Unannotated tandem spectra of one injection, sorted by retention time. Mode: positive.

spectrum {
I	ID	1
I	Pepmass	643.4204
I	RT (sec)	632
m/z | height
:-: | :-:
123.0791 | 0.162
142.0939 | 0.149
151.1507 | 0.152
153.1698 | 0.168
198.9449 | 0.178
222.8069 | 0.155
240.9792 | 0.145
243.9400 | 0.152
255.2451 | 0.172
262.0777 | 0.139
277.2839 | 0.165
304.2276 | 0.162
365.1771 | 0.162
371.1572 | 0.142
402.3092 | 0.142
405.2547 | 0.155
419.1984 | 0.139
463.2931 | 0.195
499.3637 | 0.139
542.4247 | 0.221
575.3478 | 0.149
575.4250 | 0.736
576.4326 | 1.000
577.4603 | 0.142
605.4215 | 0.142
608.8128 | 0.149
639.5598 | 0.168
641.4255 | 0.221
}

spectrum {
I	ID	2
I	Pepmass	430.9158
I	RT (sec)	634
m/z | height
:-: | :-:
90.9773 | 0.164
107.0866 | 0.160
125.0424 | 0.240
158.9643 | 1.000
159.9657 | 0.204
165.0928 | 0.267
176.9713 | 0.156
207.0556 | 0.196
223.0839 | 0.209
226.9520 | 0.556
227.0405 | 0.147
227.9585 | 0.200
228.9535 | 0.133
233.1073 | 0.213
235.1281 | 0.204
296.7690 | 0.160
311.3001 | 0.142
324.7377 | 0.196
341.2470 | 0.187
344.2296 | 0.173
345.2784 | 0.147
366.1292 | 0.156
375.2006 | 0.151
387.2271 | 0.173
389.2140 | 0.173
404.7318 | 0.147
412.3499 | 0.178
415.2833 | 0.138
}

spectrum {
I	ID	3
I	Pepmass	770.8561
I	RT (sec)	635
m/z | height
:-: | :-:
74.0540 | 0.135
146.9825 | 0.152
158.9621 | 0.186
184.0721 | 0.986
226.9503 | 0.769
227.9620 | 0.176
294.9406 | 0.179
295.9433 | 0.135
307.0709 | 0.138
362.9260 | 1.000
366.8983 | 0.131
376.2646 | 0.159
379.2800 | 0.221
387.2858 | 0.148
422.2596 | 0.138
430.8284 | 0.145
430.9209 | 0.586
483.3792 | 0.145
572.5251 | 0.135
627.5270 | 0.135
635.4446 | 0.152
636.4257 | 0.135
637.4059 | 0.141
707.5226 | 0.159
709.5213 | 0.172
767.6422 | 0.200
768.6083 | 0.159
768.6718 | 0.186
}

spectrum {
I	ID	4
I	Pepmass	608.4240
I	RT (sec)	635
m/z | height
:-: | :-:
131.0808 | 0.310
148.1100 | 0.258
158.1506 | 0.232
175.1530 | 0.316
200.9593 | 0.335
202.9860 | 0.258
224.1666 | 0.277
226.9506 | 0.290
227.9585 | 0.258
264.0012 | 0.232
265.2501 | 0.232
267.1160 | 0.245
280.2737 | 0.290
283.2585 | 0.478
284.2911 | 0.890
294.2013 | 0.252
297.0911 | 0.361
311.2901 | 0.232
328.3102 | 0.348
419.3179 | 0.297
473.3262 | 0.252
561.3497 | 0.239
563.4722 | 0.342
569.6505 | 0.303
578.1508 | 0.264
606.4065 | 0.258
606.4469 | 0.264
608.4172 | 1.000
}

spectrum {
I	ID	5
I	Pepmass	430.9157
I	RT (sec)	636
m/z | height
:-: | :-:
89.9892 | 0.169
120.0556 | 0.147
158.9636 | 1.000
165.0937 | 0.139
167.0674 | 0.160
179.0652 | 0.151
191.1021 | 0.199
217.9830 | 0.156
226.9506 | 0.104
261.0879 | 0.143
263.0552 | 0.182
265.1465 | 0.182
289.1402 | 0.169
291.1933 | 0.108
311.2887 | 0.143
321.1243 | 0.151
353.2179 | 0.199
362.1592 | 0.225
365.3609 | 0.139
369.2719 | 0.130
385.1829 | 0.173
389.7794 | 0.216
391.1707 | 0.139
410.3210 | 0.177
415.2956 | 0.169
429.2488 | 0.186
429.2919 | 0.273
429.3354 | 0.173
}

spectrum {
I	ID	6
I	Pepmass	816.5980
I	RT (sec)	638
m/z | height
:-: | :-:
155.1061 | 0.213
158.9668 | 0.186
184.0749 | 0.366
218.0238 | 0.195
226.9509 | 0.466
303.2381 | 0.199
327.2906 | 0.222
366.8977 | 0.244
420.8868 | 0.195
430.9144 | 0.186
540.4402 | 0.199
597.6274 | 0.195
632.6034 | 0.199
706.4902 | 0.199
749.5236 | 0.186
752.5887 | 0.208
756.5038 | 0.208
757.5188 | 0.281
758.5145 | 0.190
759.5141 | 0.299
760.5596 | 0.312
804.5891 | 0.213
812.6162 | 0.281
813.6339 | 0.208
813.6512 | 0.281
813.6734 | 0.195
814.5625 | 0.195
816.5869 | 1.000
}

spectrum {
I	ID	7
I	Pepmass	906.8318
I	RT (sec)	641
m/z | height
:-: | :-:
201.0379 | 0.217
216.9267 | 0.143
226.9518 | 0.298
243.9404 | 0.174
294.9723 | 0.143
313.2915 | 0.252
362.9276 | 0.713
430.9081 | 1.000
432.9288 | 0.159
437.2254 | 0.167
498.9016 | 0.372
549.2192 | 0.167
566.8950 | 0.399
575.4509 | 0.167
634.8691 | 0.407
635.4078 | 0.147
676.4137 | 0.151
705.4596 | 0.147
779.6179 | 0.174
781.5295 | 0.143
790.5576 | 0.151
830.3146 | 0.171
839.5618 | 0.143
842.5439 | 0.155
873.5789 | 0.143
903.3988 | 0.151
903.6268 | 0.182
904.6061 | 0.167
}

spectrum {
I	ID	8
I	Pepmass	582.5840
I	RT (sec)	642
m/z | height
:-: | :-:
157.0966 | 0.238
174.9974 | 0.209
197.1343 | 0.209
205.1593 | 0.286
210.0886 | 0.180
226.9491 | 0.520
228.9622 | 0.209
237.1081 | 0.233
240.9241 | 0.223
242.9293 | 0.403
257.2642 | 0.228
261.7981 | 0.223
267.0863 | 0.184
269.1478 | 0.214
284.2631 | 0.311
297.2807 | 0.248
298.3150 | 0.587
300.2943 | 0.189
311.2917 | 0.315
313.3303 | 0.199
316.3230 | 0.209
365.2264 | 0.194
416.8812 | 0.194
417.3849 | 0.223
451.2477 | 0.189
536.5724 | 0.272
579.3413 | 0.184
582.5762 | 1.000
}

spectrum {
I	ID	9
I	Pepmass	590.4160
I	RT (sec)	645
m/z | height
:-: | :-:
95.0854 | 0.813
133.1058 | 0.374
139.0731 | 0.431
143.0820 | 0.374
145.1014 | 0.667
147.1152 | 0.431
158.1027 | 0.415
158.9667 | 0.366
183.1223 | 0.350
187.1573 | 0.390
193.1001 | 0.447
199.1454 | 0.512
223.1458 | 0.350
226.9513 | 0.521
236.1487 | 0.366
277.2014 | 0.358
279.2052 | 0.447
308.1899 | 0.390
338.2656 | 0.398
338.3449 | 1.000
358.2701 | 0.382
379.2597 | 0.350
486.4483 | 0.374
498.3336 | 0.415
503.3144 | 0.488
525.3983 | 0.374
531.3876 | 0.398
588.4189 | 0.423
}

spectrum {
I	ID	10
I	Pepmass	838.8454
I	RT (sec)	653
m/z | height
:-: | :-:
93.8963 | 0.127
184.0743 | 0.483
185.0787 | 0.169
226.9523 | 0.649
240.9763 | 0.154
244.9196 | 0.127
293.1744 | 0.169
294.9412 | 0.205
305.1352 | 0.124
362.9257 | 0.822
363.9354 | 0.148
366.9124 | 0.133
381.3113 | 0.133
413.2781 | 0.163
430.7569 | 0.184
430.9118 | 1.000
430.9750 | 0.148
431.9128 | 0.157
498.9008 | 0.453
501.4368 | 0.148
566.8853 | 0.263
570.8741 | 0.142
571.2021 | 0.127
587.0400 | 0.127
592.8759 | 0.127
774.5714 | 0.130
785.7154 | 0.151
791.5579 | 0.136
}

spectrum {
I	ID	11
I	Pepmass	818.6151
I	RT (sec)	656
m/z | height
:-: | :-:
174.9419 | 0.111
184.0715 | 0.386
197.1452 | 0.119
223.1694 | 0.116
224.0944 | 0.111
225.1437 | 0.111
226.9469 | 0.208
228.9588 | 0.132
271.2497 | 0.111
275.2212 | 0.130
280.9325 | 0.111
362.9237 | 0.108
427.1565 | 0.108
434.2604 | 0.114
440.3579 | 0.114
457.3091 | 0.108
498.9062 | 0.119
579.2734 | 0.141
592.5099 | 0.122
635.5474 | 0.108
637.3839 | 0.108
682.5844 | 0.219
702.8514 | 0.122
751.0605 | 0.122
753.5318 | 0.205
761.4950 | 0.116
804.5486 | 0.243
818.6093 | 1.000
}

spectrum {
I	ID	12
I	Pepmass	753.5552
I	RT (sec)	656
m/z | height
:-: | :-:
168.0787 | 0.323
184.0723 | 0.346
185.0733 | 0.302
204.1943 | 0.309
205.1020 | 0.338
226.9546 | 0.853
249.2246 | 0.404
257.1522 | 0.448
265.1392 | 0.302
283.2776 | 0.323
337.3514 | 0.309
386.3106 | 0.316
413.3226 | 0.427
433.3863 | 0.331
471.3147 | 0.382
554.4796 | 0.323
633.5683 | 0.382
684.4442 | 0.302
685.4644 | 0.331
687.8567 | 0.294
689.4808 | 0.390
706.7535 | 0.375
718.9674 | 0.375
724.9958 | 0.323
749.6004 | 0.478
750.4985 | 0.618
751.6458 | 0.360
753.5455 | 1.000
}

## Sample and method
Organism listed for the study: Bryozoan and Tunicates
MS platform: maXis
Preparation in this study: Invertebrate extracts analysed by UPLC-MS/MS on a maXis instrument.
Study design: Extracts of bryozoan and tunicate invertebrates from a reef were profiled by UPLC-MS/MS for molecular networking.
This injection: material: invertebrate extract (bryozoan or tunicate); method: UPLC-MS/MS, maXis
Project: Moorea Reef Invertebrate Interactions UPLC MS/MS
Repository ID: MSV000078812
